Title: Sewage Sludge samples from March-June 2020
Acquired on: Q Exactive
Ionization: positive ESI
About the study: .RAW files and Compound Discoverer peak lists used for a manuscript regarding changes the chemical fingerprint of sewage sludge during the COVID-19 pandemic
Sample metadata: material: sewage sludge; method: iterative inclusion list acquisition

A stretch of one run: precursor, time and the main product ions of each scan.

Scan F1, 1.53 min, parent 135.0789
           mz    norm. int.
      84.0324          1099
      93.0451         10000
      94.0529          9790
      95.0607           485
     135.0789          8672

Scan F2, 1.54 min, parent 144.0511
           mz    norm. int.
      56.9656           734
      57.9356           623
      75.9460           564
      84.9602         10000
      93.9563          1305
     102.9565           695
     102.9705          5205
     114.9564           559
     115.9642           458
     116.0020           441
     116.9720          8677
     117.9798          4727
     120.9808          8135
     127.0864           417
     132.9667           906
     134.0123          2115
     138.9910          1754

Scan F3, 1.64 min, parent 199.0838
           mz    norm. int.
      84.9602         10000
     102.9705          4055
     120.9808          4651
     132.9656           471
     138.9911          1058
     150.9761           692
     160.9603           599
     178.9708          1146
     188.9551           684
     199.0838           625

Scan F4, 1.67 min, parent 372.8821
           mz    norm. int.
      90.9773           971
     106.9510           721
     122.9245           697
     191.0763         10000
     237.0694          5356
     304.8940          2256
     305.0565          1830

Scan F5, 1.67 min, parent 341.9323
           mz    norm. int.
      52.9253           538
      57.0143           588
      60.0451           626
      72.0449          1080
      90.9771         10000
      92.0123          1595
      98.9244           767
     162.0757          5317
     162.2022           742
     170.1959           796
     193.7768           822
     205.9570          1918
     273.9446          3362

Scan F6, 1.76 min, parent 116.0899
           mz    norm. int.
      70.0658         10000
      74.0243          5615

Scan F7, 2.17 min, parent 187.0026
           mz    norm. int.
      70.0658          1436
     116.0707         10000

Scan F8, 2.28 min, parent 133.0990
           mz    norm. int.
      61.0115           927
      70.0739           414
      86.0970          2255
      87.0268          1710
      87.1002         10000

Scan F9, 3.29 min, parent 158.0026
           mz    norm. int.
      97.0080          3403
     106.9923          1536
     125.0025         10000

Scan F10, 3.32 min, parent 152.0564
           mz    norm. int.
      72.1788           414
      72.2176           354
      75.6489           514
      78.1887           410
      96.3137           432
     101.3318           453
     107.9599          1074
     141.6732           435
     152.0564         10000

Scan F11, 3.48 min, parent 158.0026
           mz    norm. int.
      97.0080          2910
     106.9923          1111
     125.0025         10000

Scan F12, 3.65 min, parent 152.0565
           mz    norm. int.
     107.9602           850
     152.0566         10000

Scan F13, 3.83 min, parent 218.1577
           mz    norm. int.
      56.0584           541
      70.0658          1604
      72.0815         10000
      73.0848          6128
     145.0760          1075
     216.2547           670
     218.1584           946

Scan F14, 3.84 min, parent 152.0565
           mz    norm. int.
      64.0094           387
     107.9601          1204
     121.0578           410
     138.0761           414
     152.0565         10000

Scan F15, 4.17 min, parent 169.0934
           mz    norm. int.
      81.0711           517
     120.0808          1553
     121.0842         10000
     122.0877           964
     123.0911          1431
     169.0938           605

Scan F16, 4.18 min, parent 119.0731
           mz    norm. int.
      73.0850           536
      91.0546          1978
      92.0116           826
     119.0734         10000

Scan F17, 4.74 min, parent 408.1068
           mz    norm. int.
     170.1944          1067
     180.0079          1790
     189.9925          2747
     208.0022         10000
     232.0017          3325
     250.0136          1309
     290.0429          3301
     313.9468           709

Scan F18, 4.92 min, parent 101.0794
           mz    norm. int.
      55.0551         10000
      59.0500          3123
      83.0497          1975
     101.0792          2018

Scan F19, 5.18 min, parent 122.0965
           mz    norm. int.
      80.0581           411
     106.0734          1020
     107.0768         10000

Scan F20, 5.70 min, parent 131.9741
           mz    norm. int.
      86.0970         10000
      90.9039          1014
     117.0575           547
     122.0194           687
     131.9741           423

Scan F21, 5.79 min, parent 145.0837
           mz    norm. int.
      62.9297           708
      65.8880           650
      78.8782           538
     100.0760           569
     121.9662          3730
     122.0192          3577
     145.0843         10000

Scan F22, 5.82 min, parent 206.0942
           mz    norm. int.
     119.0686           600
     145.0840          1113
     146.0598          1384
     147.0632          4954
     160.0950           728
     189.0736         10000

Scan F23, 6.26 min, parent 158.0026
           mz    norm. int.
      92.0116           409
      97.0079          3088
     106.9923          1761
     125.0025         10000

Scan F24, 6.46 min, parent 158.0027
           mz    norm. int.
      97.0080          3132
     106.9923          1598
     125.0024         10000

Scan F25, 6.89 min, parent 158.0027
           mz    norm. int.
      97.0080          3232
     106.9923          1436
     125.0026         10000

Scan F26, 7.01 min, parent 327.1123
           mz    norm. int.
      57.0708         10000
     109.1017          1685
     127.1115          3796
     133.1528           677
     164.0930          7686

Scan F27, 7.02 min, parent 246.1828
           mz    norm. int.
      69.0707           654
      70.0740           427
      86.0969         10000
      87.1002          7227

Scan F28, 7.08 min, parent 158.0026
           mz    norm. int.
      97.0080          3416
     106.9923          1525
     125.0026         10000

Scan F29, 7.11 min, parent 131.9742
           mz    norm. int.
      72.9379           817
      86.0970         10000
      90.9036          3408
      99.0038           609
     108.9141           571
     121.9666           496
     122.0191          1556
     126.9249           682
     131.9739           414

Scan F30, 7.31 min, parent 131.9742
           mz    norm. int.
      62.9299           464
      72.0814           475
      86.0970         10000
      90.9037          2937
      90.9484           566
      99.0034           598
     121.9664           455
     122.0195          1193
     126.9245           658
     131.9736           481

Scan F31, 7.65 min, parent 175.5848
           mz    norm. int.
      92.0107          4082
      98.0968          6323
     147.0632          3643
     153.0839         10000

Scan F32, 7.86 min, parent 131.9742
           mz    norm. int.
      72.0816           401
      72.9378           620
      86.0970         10000
      90.9037          2979
      90.9481           519
      97.0100           531
      99.0037           513
     122.0192           628
     126.9243           570

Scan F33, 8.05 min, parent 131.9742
           mz    norm. int.
      62.9298           578
      72.0813           436
      72.9378           726
      86.0971         10000
      90.9038          3918
      90.9482           804
      97.0095           489
      99.0038           637
     108.9141           618
     121.9659           632
     122.0194           700
     125.9613           562
     126.9246           683

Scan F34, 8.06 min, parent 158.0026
           mz    norm. int.
      97.0079          3958
     106.9920          1830
     125.0025         10000

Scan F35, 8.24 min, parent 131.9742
           mz    norm. int.
      62.9298           663
      69.0706           660
      72.9376           635
      86.0969         10000
      90.9037          3367
      90.9481           528
      97.0099          1097
      99.0035           521
     121.9663           484
     122.0193          1035
     131.9738           581

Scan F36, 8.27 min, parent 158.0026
           mz    norm. int.
      97.0080          2871
     106.9921          1522
     125.0024         10000

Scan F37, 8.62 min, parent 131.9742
           mz    norm. int.
      62.9298           504
      69.0706           453
      72.0817           469
      72.9377           406
      86.0970         10000
      90.9037          3674
      90.9482           630
      97.0099           864
      98.0074           524
     104.8562           418
     108.9141           405
     108.9593           466
     121.9665           455
     122.0192          1377
     125.9601           591
     126.9246           675

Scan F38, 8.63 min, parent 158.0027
           mz    norm. int.
      97.0080          3044
     106.9922          1576
     125.0025         10000

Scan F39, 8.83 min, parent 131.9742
           mz    norm. int.
      62.9298          1044
      72.9378           681
      86.0969         10000
      88.0047           640
      90.9038          3936
      90.9482           694
      97.0101          2822
      98.0075          1164
      99.0037           959
     108.9139           919
     108.9585           792
     121.9665           477
     122.0191          1613
     125.9610           582
     126.9241           853
     131.9744           732

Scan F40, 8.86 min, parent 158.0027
           mz    norm. int.
      97.0080          3760
     106.9924          1763
     125.0025         10000

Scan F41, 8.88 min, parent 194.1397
           mz    norm. int.
      58.0324           163
      94.0652           186
     135.0435           999
     149.0591           407
     167.9685           340
     170.9137           211
     188.9242          1067
     194.1400         10000

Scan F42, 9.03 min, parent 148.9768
           mz    norm. int.
      65.0393          2120
      93.0339          2992
     121.0286         10000
     121.9664          3173
     148.9774          3517

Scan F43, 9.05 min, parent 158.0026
           mz    norm. int.
      97.0081          2712
     106.9919          1489
     125.0025         10000

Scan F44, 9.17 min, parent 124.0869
           mz    norm. int.
      55.9354           731
      90.9479           676
      95.0496          2103
      96.0528         10000
     124.0870          7148

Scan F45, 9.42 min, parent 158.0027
           mz    norm. int.
      97.0080          3083
     106.9921          1510
     125.0025         10000

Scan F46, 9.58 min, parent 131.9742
           mz    norm. int.
      62.9298           678
      86.0970         10000
      90.9036          3000
      90.9480           443
     108.9140           469
     121.9659           916
     122.0197           851
     126.9244           740

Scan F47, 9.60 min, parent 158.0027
           mz    norm. int.
      97.0080          3069
     106.9922          1409
     125.0025         10000

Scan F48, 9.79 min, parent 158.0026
           mz    norm. int.
      97.0080          3101
     106.9923          1661
     125.0024         10000

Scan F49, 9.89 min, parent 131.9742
           mz    norm. int.
      62.9298          1034
      69.0710           453
      72.9378           514
      74.0700           444
      86.0970         10000
      90.9037          3628
      92.0105           441
      99.0034           742
     108.9138           663
     108.9583           516
     113.9636           497
     121.9655           446
     122.0192           541
     126.9244           834

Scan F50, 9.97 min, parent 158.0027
           mz    norm. int.
      92.0121           558
      97.0079          3430
     106.9923          1526
     125.0024         10000

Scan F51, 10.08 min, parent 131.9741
           mz    norm. int.
      62.9299           716
      69.0706           489
      72.0815           483
      72.9378           464
      86.0970         10000
      90.9035          3530
      90.9480           764
      99.0042           658
     108.9143           499
     108.9591           452
     121.9661           923
     122.0194          1169
     126.9239           836
     131.9750           582

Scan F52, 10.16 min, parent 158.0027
           mz    norm. int.
      97.0080          3555
     106.9923          1544
     125.0025         10000

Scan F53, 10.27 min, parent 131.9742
           mz    norm. int.
      62.9298           755
      69.0710           467
      72.9378           709
      86.0970         10000
      90.9038          3379
      90.9480           560
     108.9575           421
     110.0875           426
     113.9636           604
     121.9664           962
     122.0193          1616
     126.9245          1495
     126.9617           646
     131.9747           521

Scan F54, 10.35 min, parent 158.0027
           mz    norm. int.
      56.0585           573
      84.0896          1184
      97.0082          3040
     106.9924          1669
     125.0027         10000

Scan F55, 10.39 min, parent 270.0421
           mz    norm. int.
     191.9179           739
     229.0150          2172
     247.0259         10000
     265.0370          1854

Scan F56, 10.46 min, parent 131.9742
           mz    norm. int.
      62.9299          1101
      69.0705           668
      72.0816           455
      72.9376           483
      86.0970         10000
      90.9037          3281
      90.9483           563
      97.0094           556
     108.9137           532
     121.9664           740
     122.0193           753
     126.9244           445

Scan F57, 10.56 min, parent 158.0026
           mz    norm. int.
      97.0079          3113
     106.9922          1266
     125.0025         10000

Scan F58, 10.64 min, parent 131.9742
           mz    norm. int.
      62.9297           950
      86.0970         10000
      90.9037          3589
      90.9483           778
      92.0127           624
      99.0032           571
     108.9139           878
     121.0232           506
     121.9664           848
     122.0190           837
     126.9243           663

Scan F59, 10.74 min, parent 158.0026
           mz    norm. int.
      97.0079          3323
     106.9923          1758
     125.0025         10000

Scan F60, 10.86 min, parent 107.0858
           mz    norm. int.
      79.0549         10000
      91.0546          3276
     105.0701          1278
     107.0857          5190

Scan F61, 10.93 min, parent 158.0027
           mz    norm. int.
      97.0080          3374
     106.9924          1663
     125.0025         10000

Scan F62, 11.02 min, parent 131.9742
           mz    norm. int.
      60.0454           648
      62.9298           724
      69.0706           519
      72.0815           656
      72.9378           754
      86.0970         10000
      90.9037          4495
      92.0124           572
      96.9520           508
     108.9145           550
     108.9582           546
     121.9662           684
     122.0193           898
     126.9241          1064
     131.9740           635

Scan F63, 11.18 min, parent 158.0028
           mz    norm. int.
      97.0080          3462
     106.9923          1686
     125.0025         10000

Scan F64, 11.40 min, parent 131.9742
           mz    norm. int.
      62.9297           771
      69.0704           434
      72.9378           743
      86.0970         10000
      90.9038          4282
      97.0093           961
     108.9144           750
     121.9664           473
     122.0193          1143
     126.9242          1288
     131.9749           662

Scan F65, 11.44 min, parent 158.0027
           mz    norm. int.
      97.0080          2864
     106.9922          1410
     125.0025         10000

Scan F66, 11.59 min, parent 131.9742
           mz    norm. int.
      62.9297           449
      72.0815           589
      86.0970         10000
      88.0047           572
      90.9038          4524
      90.9481           657
      92.0123           978
      97.0096           859
      99.0037           530
     100.0247           524
     108.9146           649
     113.9641           808
     121.9663           895
     122.0195          1670
     126.9245           947
     126.9613           466
     131.9745           688

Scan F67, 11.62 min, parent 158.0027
           mz    norm. int.
      97.0080          3623
     106.9923          1643
     125.0025         10000

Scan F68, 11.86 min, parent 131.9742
           mz    norm. int.
      62.9298           880
      86.0970         10000
      90.9038          4167
     108.9141           884
     113.9638           583
     121.9664          1572
     122.0195           969
     126.9245           795
     131.9741           956

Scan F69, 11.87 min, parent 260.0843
           mz    norm. int.
      87.0750          1522
     105.1275           561
     108.8519           612
     126.0104           764
     129.0328          1154
     137.8503           598
     178.1151          1327
     179.1226          7754
     213.0833         10000
     214.0914          1545
     216.0837          1065
     217.9359           641
     247.7510           613
     260.0847          2130

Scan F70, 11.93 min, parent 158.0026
           mz    norm. int.
      97.0079          3486
     106.9923          1455
     125.0025         10000

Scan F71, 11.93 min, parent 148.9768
           mz    norm. int.
      73.0458          2185
     121.0283         10000

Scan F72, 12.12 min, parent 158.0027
           mz    norm. int.
      97.0081          3149
     106.9924          1560
     125.0027         10000

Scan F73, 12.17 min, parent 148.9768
           mz    norm. int.
      68.0096          1529
     121.0281         10000
     130.0019          1737

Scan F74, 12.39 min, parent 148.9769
           mz    norm. int.
      69.0932          1916
      79.0333          1882
      87.9327          1884
     115.9706          2353
     121.0281         10000
     126.0381          2974
